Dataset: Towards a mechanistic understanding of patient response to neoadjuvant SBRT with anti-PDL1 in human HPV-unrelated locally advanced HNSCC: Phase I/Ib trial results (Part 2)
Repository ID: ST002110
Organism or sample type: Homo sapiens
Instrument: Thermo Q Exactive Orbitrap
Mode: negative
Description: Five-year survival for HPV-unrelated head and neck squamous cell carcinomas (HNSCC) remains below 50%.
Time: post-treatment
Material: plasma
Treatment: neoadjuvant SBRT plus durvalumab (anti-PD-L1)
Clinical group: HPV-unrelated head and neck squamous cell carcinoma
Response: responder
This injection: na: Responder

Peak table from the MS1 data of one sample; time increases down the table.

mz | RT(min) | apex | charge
114.008 | 2.57 | 6.0e4 | -
141.030 | 2.57 | 1.5e4 | -
132.043 | 2.59 | 1.8e4 | -
249.053 | 2.59 | 1.7e4 | -
178.036 | 2.59 | 1.6e4 | -
174.053 | 2.59 | 1.5e4 | -
255.064 | 2.59 | 1.5e4 | -
199.081 | 2.59 | 1.4e4 | -
129.045 | 2.59 | 1.8e4 | -
260.069 | 2.59 | 1.7e4 | -
247.073 | 2.59 | 1.6e4 | -
181.015 | 2.59 | 1.5e4 | -
196.038 | 2.59 | 1.4e4 | -
134.011 | 2.59 | 1.4e4 | -
91.005 | 2.59 | 1.2e4 | -
169.034 | 2.60 | 1.8e4 | -
761.582 | 2.60 | 1.7e4 | -
228.064 | 2.60 | 1.3e4 | -
124.027 | 2.60 | 1.3e4 | -
114.008 | 2.61 | 6.3e4 | -
261.064 | 2.61 | 1.6e4 | -
211.049 | 2.61 | 1.6e4 | -
263.080 | 2.61 | 1.6e4 | -
170.071 | 2.61 | 1.4e4 | -
162.053 | 2.61 | 1.3e4 | -
277.096 | 2.61 | 1.3e4 | -
850.560 | 2.62 | 2.0e4 | -
842.591 | 2.63 | 1.7e4 | -
279.111 | 2.63 | 1.4e4 | -
129.045 | 2.64 | 1.5e4 | -
885.550 | 2.65 | 1.6e5 | 1
136.998 | 2.65 | 1.4e4 | -
126.008 | 2.65 | 1.4e4 | -
114.008 | 2.66 | 7.4e4 | -
100.022 | 2.66 | 1.7e4 | -
112.014 | 2.66 | 1.4e4 | -
247.074 | 2.66 | 1.4e4 | -
232.037 | 2.66 | 1.4e4 | -
213.041 | 2.66 | 1.3e4 | -
323.189 | 2.67 | 3.7e4 | -
557.497 | 2.68 | 1.0e5 | -
114.008 | 2.68 | 5.0e4 | -
583.513 | 2.71 | 1.4e5 | 1
299.223 | 2.71 | 8.8e4 | -
349.205 | 2.71 | 6.7e4 | -
125.054 | 2.71 | 1.1e4 | -
172.070 | 2.72 | 2.4e4 | -
792.531 | 2.72 | 2.2e4 | -
187.045 | 2.72 | 2.1e4 | -
761.581 | 2.72 | 2.0e4 | -
172.014 | 2.72 | 1.9e4 | -
145.022 | 2.72 | 1.8e4 | -
127.015 | 2.72 | 1.8e4 | -
182.035 | 2.72 | 1.8e4 | -
203.093 | 2.72 | 1.7e4 | -
110.023 | 2.72 | 1.6e4 | -
104.000 | 2.72 | 1.5e4 | -
154.027 | 2.73 | 8.1e4 | -
114.008 | 2.73 | 7.1e4 | -
157.027 | 2.73 | 1.8e4 | -
174.049 | 2.73 | 1.8e4 | -
263.080 | 2.73 | 1.5e4 | -
151.014 | 2.73 | 1.4e4 | -
186.030 | 2.73 | 1.3e4 | -
122.022 | 2.74 | 1.6e4 | -
226.061 | 2.74 | 1.5e4 | -
110.043 | 2.74 | 1.5e4 | -
135.006 | 2.74 | 1.1e4 | -
175.037 | 2.75 | 1.4e4 | -
114.008 | 2.77 | 4.5e4 | -
84.019 | 2.77 | 1.3e4 | -
131.023 | 2.77 | 2.0e4 | -
191.020 | 2.77 | 1.6e4 | -
365.264 | 2.78 | 1.3e5 | 1
329.248 | 2.78 | 1.2e5 | -
136.890 | 2.78 | 1.2e5 | -
445.332 | 2.78 | 6.6e4 | -
861.550 | 2.78 | 5.4e4 | -
509.362 | 2.78 | 3.6e4 | -
122.054 | 2.78 | 1.9e4 | -
254.116 | 2.78 | 1.7e4 | -
835.533 | 2.78 | 1.2e4 | -
166.061 | 2.78 | 1.6e4 | -
226.109 | 2.78 | 1.4e4 | -
154.027 | 2.79 | 5.5e4 | -
169.034 | 2.79 | 1.6e4 | -
192.015 | 2.79 | 1.5e4 | -
241.217 | 2.81 | 1.8e5 | 1
109.027 | 2.81 | 1.6e4 | -
215.104 | 2.81 | 1.3e4 | -
114.008 | 2.82 | 6.3e4 | -
186.030 | 2.83 | 1.7e4 | -
104.000 | 2.83 | 1.6e4 | -
96.031 | 2.84 | 2.1e4 | -
91.005 | 2.84 | 1.8e4 | -
195.054 | 2.84 | 1.7e4 | -
83.000 | 2.84 | 1.6e4 | -
249.064 | 2.84 | 1.4e4 | -
182.034 | 2.86 | 1.8e4 | -
139.050 | 2.86 | 1.6e4 | -
